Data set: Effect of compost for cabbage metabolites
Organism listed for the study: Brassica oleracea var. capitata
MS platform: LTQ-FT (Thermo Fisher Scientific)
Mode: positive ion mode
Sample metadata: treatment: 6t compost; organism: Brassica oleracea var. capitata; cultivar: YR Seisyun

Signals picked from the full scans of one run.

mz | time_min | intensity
339.345 | 40.61 | 2.0e4
1495.823 | 40.61 | 1.8e4
315.093 | 40.61 | 1.3e4
811.902 | 40.61 | 1.1e4
562.344 | 40.61 | 1.1e4
381.035 | 40.68 | 3.4e4
189.019 | 40.68 | 8.9e3
343.266 | 40.68 | 7.0e3
382.029 | 40.71 | 2.5e4
309.997 | 40.75 | 1.8e4
389.111 | 40.75 | 1.5e4
1219.777 | 40.75 | 1.4e4
540.622 | 40.75 | 9.8e3
697.480 | 40.78 | 1.1e4
376.021 | 40.78 | 1.0e4
540.604 | 40.78 | 9.8e3
235.186 | 40.78 | 8.6e3
381.035 | 40.82 | 3.6e4
561.818 | 40.82 | 1.3e4
728.366 | 40.82 | 1.2e4
733.465 | 40.82 | 1.1e4
266.232 | 40.85 | 3.4e4
541.281 | 40.85 | 3.4e4
836.537 | 40.85 | 2.4e4
391.284 | 40.85 | 1.1e4
1134.745 | 40.85 | 7.8e3
117.589 | 40.89 | 1.3e4
189.018 | 40.92 | 1.5e4
224.186 | 40.92 | 1.3e4
188.020 | 40.96 | 2.1e4
1101.617 | 40.96 | 1.5e4
382.037 | 40.96 | 7.8e3
664.491 | 40.99 | 4.6e4
554.176 | 40.99 | 1.7e4
810.955 | 40.99 | 9.2e3
304.636 | 40.99 | 9.0e3
710.475 | 40.99 | 9.0e3
1119.650 | 41.03 | 1.5e4
315.093 | 41.03 | 1.4e4
1104.705 | 41.03 | 1.1e4
1101.764 | 41.03 | 1.0e4
727.329 | 41.03 | 8.2e3
835.534 | 41.06 | 4.2e4
540.593 | 41.06 | 1.5e4
601.350 | 41.06 | 1.3e4
633.375 | 41.06 | 1.1e4
304.646 | 41.06 | 1.1e4
469.339 | 41.06 | 7.2e3
541.613 | 41.10 | 1.9e4
1218.774 | 41.10 | 1.0e4
608.267 | 41.10 | 8.3e3
540.940 | 41.13 | 1.4e4
559.341 | 41.13 | 7.2e3
253.086 | 41.17 | 2.4e4
308.000 | 41.17 | 2.3e4
778.499 | 41.17 | 1.9e4
309.997 | 41.17 | 1.7e4
778.523 | 41.17 | 1.7e4
612.208 | 41.17 | 1.5e4
377.047 | 41.17 | 9.4e3
707.481 | 41.17 | 9.3e3
723.460 | 41.17 | 8.0e3
697.480 | 41.17 | 7.8e3
454.291 | 41.20 | 4.1e4
541.281 | 41.20 | 3.8e4
338.334 | 41.20 | 1.2e4
188.019 | 41.24 | 2.1e4
189.015 | 41.24 | 1.4e4
223.498 | 41.24 | 9.9e3
725.476 | 41.24 | 8.6e3
189.018 | 41.27 | 1.5e4
1124.722 | 41.27 | 1.4e4
779.503 | 41.27 | 1.0e4
609.238 | 41.27 | 9.6e3
665.494 | 41.31 | 2.2e4
853.563 | 41.31 | 1.2e4
235.185 | 41.31 | 1.2e4
376.288 | 41.31 | 9.8e3
818.395 | 41.31 | 8.9e3
223.496 | 41.34 | 1.0e4
726.377 | 41.34 | 9.3e3
664.464 | 41.34 | 7.1e3
541.615 | 41.38 | 1.3e4
559.364 | 41.38 | 8.7e3
117.589 | 41.41 | 1.3e4
188.019 | 41.44 | 2.5e4
188.021 | 41.44 | 1.0e4
338.334 | 41.44 | 8.5e3
811.879 | 41.44 | 7.3e3
339.345 | 41.48 | 2.0e4
610.305 | 41.48 | 1.1e4
1139.572 | 41.48 | 8.2e3
599.409 | 41.51 | 3.1e4
189.018 | 41.51 | 1.6e4
810.938 | 41.51 | 1.4e4
811.903 | 41.51 | 1.2e4
1119.769 | 41.51 | 1.1e4
608.267 | 41.51 | 1.1e4
579.365 | 41.51 | 8.1e3
309.997 | 41.55 | 2.3e4
358.368 | 41.55 | 2.3e4
595.472 | 41.55 | 9.7e3
380.038 | 41.58 | 1.8e4
405.447 | 41.58 | 8.4e3
378.048 | 41.58 | 7.7e3
469.339 | 41.62 | 7.4e3
266.232 | 41.65 | 3.2e4
1101.772 | 41.65 | 7.7e3
188.019 | 41.68 | 2.4e4
253.086 | 41.68 | 2.2e4
304.646 | 41.72 | 9.6e3
739.454 | 41.72 | 9.2e3
1219.778 | 41.75 | 1.0e4
545.943 | 41.75 | 9.8e3
562.344 | 41.75 | 8.7e3
308.000 | 41.79 | 2.8e4
189.018 | 41.79 | 1.4e4
382.029 | 41.82 | 2.8e4
496.348 | 41.82 | 1.4e4
376.021 | 41.82 | 1.1e4
540.928 | 41.82 | 8.2e3
383.367 | 41.85 | 2.0e4
852.560 | 41.85 | 1.8e4
610.271 | 41.85 | 1.3e4
378.018 | 41.85 | 8.8e3
727.327 | 41.85 | 7.3e3
541.281 | 41.89 | 3.1e4
707.432 | 41.89 | 1.4e4
724.455 | 41.89 | 9.2e3
780.545 | 41.92 | 1.7e4
341.250 | 41.92 | 1.2e4
381.026 | 41.92 | 8.1e3
1104.706 | 41.99 | 1.4e4
725.475 | 41.99 | 1.2e4
559.362 | 41.99 | 1.0e4
1119.767 | 41.99 | 9.6e3
853.564 | 41.99 | 8.6e3
1118.794 | 41.99 | 7.0e3
266.232 | 42.03 | 3.3e4
377.047 | 42.03 | 1.0e4
695.465 | 42.06 | 3.2e4
327.271 | 42.06 | 1.8e4
253.084 | 42.06 | 1.6e4
818.914 | 42.06 | 1.5e4
345.282 | 42.06 | 1.3e4
709.471 | 42.06 | 1.0e4
726.377 | 42.06 | 1.0e4
304.646 | 42.06 | 8.7e3
811.400 | 42.10 | 2.3e4
376.287 | 42.10 | 8.9e3
188.021 | 42.13 | 2.3e4
609.238 | 42.13 | 7.6e3
1119.651 | 42.17 | 1.4e4
555.174 | 42.17 | 9.3e3
725.438 | 42.17 | 8.9e3
382.029 | 42.20 | 2.6e4
188.019 | 42.20 | 2.4e4
565.350 | 42.20 | 1.3e4
308.000 | 42.24 | 2.9e4
541.616 | 42.24 | 1.4e4
1142.656 | 42.27 | 1.2e4
835.517 | 42.30 | 1.5e4
540.604 | 42.30 | 1.4e4
522.355 | 42.30 | 1.3e4
1120.651 | 42.30 | 7.8e3
480.308 | 42.34 | 2.9e4
189.018 | 42.34 | 1.4e4
304.636 | 42.34 | 1.1e4
612.289 | 42.34 | 1.1e4
779.527 | 42.34 | 1.0e4
631.397 | 42.38 | 3.6e4
235.036 | 42.38 | 2.4e4
117.589 | 42.38 | 1.3e4
1125.725 | 42.38 | 9.1e3
223.492 | 42.41 | 1.2e4
559.364 | 42.41 | 1.2e4
304.645 | 42.41 | 1.1e4
235.165 | 42.41 | 9.0e3
309.997 | 42.48 | 1.8e4
545.944 | 42.48 | 1.6e4
1134.747 | 42.48 | 9.3e3
469.353 | 42.52 | 4.8e4
117.589 | 42.55 | 1.3e4
609.236 | 42.55 | 7.0e3
339.345 | 42.58 | 1.3e4
1125.609 | 42.58 | 9.6e3
610.306 | 42.58 | 7.9e3
308.000 | 42.62 | 2.4e4
712.491 | 42.62 | 1.0e4
1124.755 | 42.62 | 9.8e3
266.232 | 42.66 | 2.6e4
223.493 | 42.66 | 1.6e4
304.641 | 42.69 | 2.0e4
378.018 | 42.69 | 9.4e3
835.490 | 42.69 | 7.7e3
611.265 | 42.69 | 7.6e3
1121.731 | 42.72 | 1.4e4
640.286 | 42.72 | 1.2e4
338.341 | 42.76 | 3.1e4
725.495 | 42.76 | 2.6e4
